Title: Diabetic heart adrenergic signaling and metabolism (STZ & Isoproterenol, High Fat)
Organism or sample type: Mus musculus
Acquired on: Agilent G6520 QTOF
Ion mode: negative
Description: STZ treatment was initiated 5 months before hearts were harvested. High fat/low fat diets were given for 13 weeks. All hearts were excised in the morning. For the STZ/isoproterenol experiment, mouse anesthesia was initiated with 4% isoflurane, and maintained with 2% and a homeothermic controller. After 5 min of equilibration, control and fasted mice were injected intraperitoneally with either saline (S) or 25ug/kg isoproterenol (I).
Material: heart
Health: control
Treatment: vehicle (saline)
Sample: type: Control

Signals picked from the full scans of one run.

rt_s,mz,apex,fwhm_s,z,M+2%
1094,447.046,1.2e3,14,-,-
1095,245.103,1.3e3,22,-,-
1096,134.886,9.1e2,82,-,-
1098,310.889,1.7e3,91,-,-
1098,447.258,1.2e3,131,-,-
1099,247.031,1.2e3,27,-,-
1100,352.067,8.7e2,7,-,-
1101,281.033,8.6e2,7,-,-
1102,174.946,1.0e3,42,-,-
1103,177.026,9.9e2,17,-,-
1105,204.904,9.0e2,21,-,-
1106,287.900,1.5e3,106,-,-
1106,116.951,1.2e3,49,-,-
1106,434.281,9.8e2,46,-,-
1107,258.910,2.6e3,80,-,-
1107,391.137,1.1e3,10,-,-
1107,340.046,9.0e2,26,-,-
1107,112.982,8.9e2,8,-,-
1107,289.897,8.0e2,34,-,-
1108,233.914,3.4e3,104,-,-
1108,320.064,1.6e3,19,-,-
1108,196.895,1.4e3,36,-,-
1108,293.879,8.9e2,26,-,-
1108,473.265,8.2e2,7,-,-
1109,463.249,8.2e2,11,-,-
1110,268.889,1.3e3,14,-,-
1112,461.255,1.9e3,163,-,-
1113,366.872,9.6e2,40,-,-
1113,257.913,8.1e2,24,-,-
1114,377.121,1.6e3,7,-,-
1114,345.090,1.2e3,7,-,-
1114,174.950,1.1e3,9,-,-
1114,125.000,8.1e2,8,-,-
1115,245.994,1.3e3,6,-,-
1116,288.897,3.8e3,110,-,-
1116,247.030,9.6e2,11,-,-
1116,156.936,9.4e2,58,-,-
1116,275.207,9.3e2,34,-,-
1117,292.880,2.8e3,86,-,-
1117,309.088,8.8e2,16,-,-
1118,194.899,1.6e3,8,-,-
1118,245.090,1.2e3,7,-,-
1119,231.055,1.9e3,8,-,-
1121,71.010,1.9e3,10,-,-
1121,503.263,9.4e2,21,-,-
1121,366.874,8.4e2,11,-,-
1122,219.063,9.3e2,8,-,-
1123,218.057,3.0e3,10,-,-
1123,205.062,1.1e3,14,-,-
1124,261.047,1.8e3,7,-,-
1124,116.952,1.2e3,6,-,-
1125,203.051,3.3e3,11,-,-
1125,88.035,1.8e3,9,-,-
1125,174.950,1.1e3,6,-,-
1125,322.030,9.1e2,11,-,-
1125,160.833,8.5e2,49,-,-
1125,256.225,8.0e2,20,-,-
1126,433.279,3.1e3,274,-,-
1126,114.013,2.1e3,7,-,-
1126,261.045,1.7e3,7,-,-
1127,156.022,1.4e3,10,-,-
1127,112.040,1.4e3,12,-,-
1130,628.033,3.7e3,10,-,-
1130,644.008,2.2e3,9,1,-
1131,161.037,2.1e3,7,-,-
1131,200.047,1.6e3,8,-,-
1131,170.037,9.5e2,16,-,-
1131,116.949,9.2e2,16,-,-
1131,408.267,9.0e2,82,-,-
1133,145.044,1.3e3,12,-,-
1134,82.061,3.5e3,7,-,-
1134,250.992,2.3e3,6,-,-
1134,126.049,1.9e3,8,-,-
1134,328.967,1.8e3,6,-,-
1134,103.034,1.7e3,8,-,-
1134,379.057,1.7e3,10,-,-
1134,477.058,1.4e3,10,-,-
1134,457.042,1.2e3,9,-,-
1135,407.265,2.8e3,229,-,-
1135,357.075,1.4e3,10,-,-
1135,413.099,1.2e3,10,-,-
1135,116.953,9.1e2,6,-,-
1136,536.049,1.2e3,11,-,-
1136,395.031,8.4e2,13,-,-
1136,463.256,8.2e2,24,-,-
1137,173.072,2.8e3,10,-,-
1137,300.036,1.9e3,9,-,-
1137,564.044,8.2e2,10,-,-
1138,125.091,9.0e2,6,-,-
1139,117.011,3.8e3,8,-,-
1140,235.980,3.5e3,20,-,-
1140,313.956,2.0e3,24,-,-
1141,313.028,1.5e3,8,-,-
1141,565.030,1.2e3,11,-,-
1141,240.992,8.6e2,13,-,-
1141,228.989,7.9e2,6,-,-
1142,349.008,3.6e3,8,1,-
1142,159.003,3.2e3,10,-,-
1142,278.026,2.3e3,9,-,-
1142,386.955,1.6e3,8,1,23
1142,157.003,1.6e3,13,-,-
1142,72.989,1.5e3,10,-,-
1142,174.959,1.3e3,7,-,-
1142,348.011,1.2e3,6,-,-
1142,316.951,8.3e2,14,-,-
1143,154.986,3.8e3,10,-,-
1143,170.961,1.7e3,11,-,-
1143,136.977,1.6e3,12,-,-
1143,542.047,1.1e3,7,-,-
1143,158.006,8.2e2,13,-,-
1144,542.052,8.9e2,10,-,-
1145,74.020,1.2e3,13,-,-
1145,116.953,9.8e2,13,-,-
1148,315.953,1.7e3,20,-,-
1149,449.273,9.6e2,41,-,-
1149,489.259,9.2e2,21,-,-
1152,147.022,2.2e3,10,-,-
1153,598.014,2.8e3,9,1,-
1153,395.072,2.5e3,12,1,-
1153,938.969,8.9e2,70,-,-
1154,288.897,1.5e3,9,-,-
1154,340.051,1.0e3,7,-,-
1154,568.047,8.8e2,11,-,-
1155,208.926,2.3e3,8,-,-
1155,828.964,1.5e3,184,-,-
1155,272.076,1.2e3,11,-,-
1156,261.026,2.6e3,7,-,-
1156,354.046,2.2e3,11,-,-
1156,336.885,1.3e3,88,-,-
1156,275.080,1.3e3,7,-,-
1156,210.921,1.2e3,9,-,-
1156,146.036,9.8e2,10,-,-
1157,231.014,3.2e3,8,-,-
1158,339.057,2.1e3,9,-,-
1158,392.933,1.8e3,13,-,-
1158,480.993,1.2e3,5,-,-
1159,243.017,4.5e3,8,-,-
1159,462.926,2.8e3,10,-,-
1159,618.064,1.3e3,10,-,-
1159,273.028,1.2e3,12,-,-
1160,78.954,4.1e3,11,-,-
1160,348.931,1.4e3,7,-,-
1160,174.942,1.1e3,7,-,-
1160,438.963,8.7e2,11,-,-
1161,300.036,3.5e3,9,-,-
1161,422.992,1.9e3,6,-,-
1161,351.043,1.7e3,7,-,-
1161,290.933,1.4e3,6,-,-
1161,587.088,1.2e3,6,-,-
1161,305.030,1.1e3,13,-,-
1161,332.969,9.6e2,7,-,-
1161,447.256,9.2e2,27,-,-
1162,192.979,3.8e3,11,-,-
1162,386.920,2.8e3,10,-,-
1162,274.974,9.5e2,8,-,-
1162,152.987,8.4e2,10,-,-
1163,364.988,2.2e3,7,-,-
1163,529.080,1.6e3,7,-,-
1163,214.958,1.1e3,8,-,-
1163,424.954,9.7e2,8,-,-
1163,415.025,8.2e2,7,-,-
1165,404.923,2.5e3,11,1,-
1165,437.042,1.6e3,9,-,-
1165,290.928,1.5e3,6,-,-
1165,391.558,1.5e3,10,-,-
1165,529.084,1.4e3,9,-,-
1165,452.999,9.3e2,12,-,-
1165,312.902,8.3e2,7,-,-
1166,431.019,2.8e3,11,-,-
1166,461.019,8.5e2,7,-,-
1167,822.080,1.4e3,13,1,-
1167,264.026,1.2e3,8,-,-
1167,495.043,1.1e3,9,-,-
1168,435.050,2.4e3,23,1,-
1168,111.002,1.3e3,8,-,-
1168,822.075,1.3e3,12,-,-
1168,332.960,1.2e3,9,-,-
1169,172.997,3.3e3,12,-,-
1169,198.990,2.5e3,9,-,-
1169,336.985,1.5e3,10,-,-
1169,129.014,1.1e3,9,-,-
1169,526.980,8.7e2,8,-,-
1169,318.963,8.4e2,14,-,-
1170,519.032,2.7e3,7,-,-
1170,316.967,2.1e3,12,-,-
1170,511.002,1.8e3,8,-,-
1170,414.963,1.5e3,13,-,-
1170,541.012,9.8e2,10,-,-
1170,302.928,9.0e2,8,-,-
1171,286.955,2.6e3,22,-,-
1171,174.944,1.5e3,29,-,-
1171,160.953,9.1e2,22,-,-
1171,112.045,8.9e2,28,-,-
1172,214.902,9.4e2,20,-,-
1173,134.040,1.4e3,9,-,-
1174,206.059,1.1e3,9,-,-
1174,287.899,8.2e2,10,-,-
1175,194.898,2.4e3,51,-,-
1176,168.982,1.6e3,17,-,-
1176,356.978,1.1e3,9,-,-
1176,110.981,1.0e3,6,-,-
1177,309.089,3.4e3,10,-,-
1177,266.929,2.3e3,8,-,-
1177,134.906,1.9e3,10,-,-
1177,272.871,1.3e3,26,-,-
1177,256.224,8.8e2,61,-,-
1177,156.935,8.6e2,50,-,-
1178,324.932,4.0e3,13,1,-
1178,118.936,2.9e3,8,-,-
1178,252.903,2.0e3,7,-,-
1178,336.885,1.9e3,39,-,-
1178,402.911,1.1e3,11,-,-
1179,262.993,1.6e3,32,-,-
1180,709.087,4.4e3,7,1,-
1180,731.068,1.2e3,7,-,-
1180,295.080,8.8e2,23,-,-
1181,513.024,2.1e3,25,-,-
1181,420.979,9.3e2,6,-,-
1182,386.017,1.9e3,11,-,-
1182,478.965,1.8e3,8,-,-
1182,400.990,1.5e3,9,-,-
1182,504.059,1.2e3,8,-,-
1182,308.060,8.9e2,11,-,-
1182,382.974,8.4e2,8,-,-
1183,230.011,2.3e3,16,-,-
1183,236.012,1.7e3,9,-,-
1183,935.155,1.1e3,6,-,-
1183,280.224,1.1e3,157,-,-
1183,312.896,9.4e2,9,-,-
1183,338.040,8.9e2,16,-,-
1184,272.076,4.4e3,10,1,-
1184,671.057,3.1e3,12,1,20
1184,116.954,1.1e3,4,-,-
1184,661.104,8.8e2,11,-,-
1185,655.087,3.6e3,11,1,18
1185,272.078,2.7e3,8,1,-
1185,687.031,1.0e3,6,-,-
1185,348.903,8.3e2,11,-,-
1185,408.265,8.0e2,40,-,-
1186,171.058,2.6e3,8,-,-
1186,344.998,1.3e3,9,-,-
1186,354.029,1.1e3,12,-,-
1186,396.851,9.7e2,25,-,-
1186,348.899,9.1e2,13,-,-
1186,693.038,8.8e2,13,-,-
1187,127.069,1.1e3,10,-,-
1187,434.281,9.1e2,48,-,-
1188,198.945,3.6e3,14,-,-
1188,258.910,3.3e3,64,-,-
1188,366.911,2.9e3,10,-,-
1188,270.926,1.7e3,8,-,-
1188,197.948,9.9e2,19,-,-
1189,138.933,1.2e3,35,-,-
1189,289.931,8.6e2,9,-,-
1190,455.080,3.4e3,11,1,-
1191,196.894,1.3e3,18,-,-
1192,643.095,1.3e3,9,-,-
1192,116.956,1.0e3,8,-,-
1192,268.889,8.7e2,13,-,-
1194,288.913,3.6e3,9,-,-
1194,364.875,1.7e3,11,-,-
1195,233.913,3.4e3,18,-,-
1195,292.879,3.4e3,14,-,-
1195,257.913,1.0e3,31,-,-
1196,210.921,2.7e3,14,-,-
1196,310.889,1.9e3,13,1,-
1196,174.947,1.2e3,18,-,-
1196,312.892,1.1e3,36,-,-
1196,230.009,9.2e2,8,-,-
1196,274.868,8.6e2,19,-,-
1196,156.938,8.1e2,14,-,-
1197,234.911,3.0e3,19,-,-
1197,214.904,1.6e3,18,-,-
1197,173.949,1.3e3,42,-,-
1197,155.939,9.5e2,33,-,-
1199,230.986,1.4e3,5,-,-
1201,245.001,3.8e3,8,-,-
1202,390.005,9.7e2,10,-,-
1202,423.013,9.3e2,15,-,-
1202,251.117,8.5e2,8,-,-
1203,150.972,9.4e2,12,-,-
1203,730.090,9.1e2,8,-,-
1203,419.014,8.8e2,8,-,-
1204,304.048,3.2e3,9,-,-
1204,210.991,3.2e3,12,-,-
1204,419.973,2.1e3,9,-,-
1204,324.932,1.1e3,8,-,-
1205,450.014,2.2e3,11,1,-
1205,428.032,2.1e3,10,-,-
1205,383.043,1.3e3,7,-,-
1205,513.025,1.2e3,9,-,-
1205,421.969,1.2e3,11,-,-
1205,639.931,1.1e3,7,-,-
1205,407.000,1.0e3,12,-,-
1205,347.207,8.9e2,5,-,-
1205,449.274,8.9e2,40,-,-
1206,579.973,4.5e3,7,1,-
1206,561.958,3.0e3,8,1,-
1206,731.050,2.0e3,10,1,-
1206,704.126,1.6e3,6,-,-
1206,435.049,1.4e3,10,-,-
1206,439.037,1.1e3,11,-,-
1206,432.002,9.9e2,8,-,-
1206,483.977,9.1e2,9,-,-
1206,657.942,8.6e2,8,-,-
1207,360.060,3.8e3,12,-,-
1207,516.033,2.1e3,9,-,-
1207,576.052,1.6e3,8,-,-
1207,426.006,1.3e3,6,-,-
1207,581.953,1.0e3,7,-,-
1207,753.046,8.6e2,8,-,-
1207,192.980,7.9e2,6,-,-
1208,467.007,1.5e3,9,-,-
1208,693.946,9.6e2,13,-,-
1208,564.963,9.6e2,7,-,-
1208,487.978,9.6e2,7,-,-
1208,481.008,8.7e2,7,-,-
1209,481.970,3.0e3,8,-,-
1209,459.033,2.6e3,7,-,-
1209,604.047,2.1e3,8,-,-
1209,485.970,1.3e3,6,-,-
1209,338.876,1.0e3,5,-,-
1210,459.983,2.2e3,6,1,-
1210,588.051,1.7e3,9,1,-
1210,309.087,8.1e2,18,-,-
1212,114.927,3.2e3,8,-,-
1212,113.930,1.0e3,6,-,-
1213,121.022,2.0e3,9,-,-
1213,165.010,1.5e3,9,-,-
1214,1033.905,3.8e3,9,1,15
1214,450.818,1.5e3,45,-,-
1215,218.896,7.9e2,7,-,-
1216,336.873,3.2e3,33,-,-
1216,118.945,2.7e3,45,-,-
1216,318.862,1.1e3,30,-,-
1216,175.937,8.8e2,23,-,-
1217,254.967,1.8e3,4,-,-
1217,276.878,1.6e3,5,-,-
1217,158.920,1.4e3,21,-,-
1217,298.855,8.3e2,11,-,-
1218,340.864,1.1e3,12,-,-
1218,476.803,1.1e3,18,-,-
1219,232.895,4.2e3,14,-,-
1219,194.936,3.9e3,20,-,-
1219,214.882,1.6e3,34,-,-
1219,136.926,1.4e3,10,-,-
1220,96.964,3.0e3,39,-,-
1220,237.891,1.0e3,32,-,-
1220,280.896,1.0e3,29,-,-
1220,414.825,9.5e2,28,-,-
1220,505.243,8.7e2,51,-,-
1221,158.924,1.3e3,23,-,-
1221,276.881,1.3e3,5,-,-
1221,452.795,8.6e2,14,-,-
1222,330.868,2.3e3,12,-,-
1222,454.805,1.5e3,28,-,-
1222,476.808,1.2e3,18,-,-
1222,435.798,8.1e2,17,-,-
1223,356.835,3.0e3,29,-,-
1223,1017.936,2.2e3,26,1,-
1223,436.802,2.0e3,27,-,-
1223,220.890,9.4e2,31,-,-
1224,330.873,2.0e3,8,-,-
1224,316.865,1.3e3,37,-,-
1224,360.861,9.1e2,16,-,-
1224,291.021,8.5e2,14,-,-
1225,352.844,1.8e3,37,-,-
1226,376.826,1.4e3,32,-,-
1226,358.868,1.1e3,15,-,-
1227,434.805,2.6e3,30,-,-
1227,394.831,2.2e3,26,-,-
1227,238.890,1.1e3,30,-,-
1227,375.832,9.4e2,25,-,-
1227,173.947,8.6e2,9,-,-
1228,200.936,1.1e3,30,-,-
1228,315.868,1.0e3,28,-,-
1228,196.910,9.6e2,8,-,-
1228,531.255,8.6e2,45,-,-
1229,298.858,1.0e3,36,-,-
1229,478.806,9.0e2,28,-,-
1230,178.877,1.1e3,34,-,-
1230,358.860,9.4e2,12,-,-
1231,374.832,4.3e3,34,-,-
1231,291.017,9.7e2,25,-,-
1231,280.221,8.3e2,8,-,-
1232,396.837,1.0e3,20,-,-
1233,256.889,1.0e3,5,-,-
1234,260.900,1.2e3,43,-,-
1235,156.928,2.5e3,45,-,-
1235,330.880,2.2e3,15,-,-
1235,175.938,8.2e2,22,-,-
1236,416.844,8.3e2,8,-,-
1237,276.878,1.6e3,20,-,-
1238,232.904,3.4e3,10,-,-
1238,283.252,1.6e3,36,-,-
1238,274.866,1.4e3,27,-,-
1239,476.814,9.4e2,16,-,-
1239,347.033,8.4e2,9,-,-
1239,392.844,1.6e3,31,-,-
1239,120.031,8.7e2,26,-,-
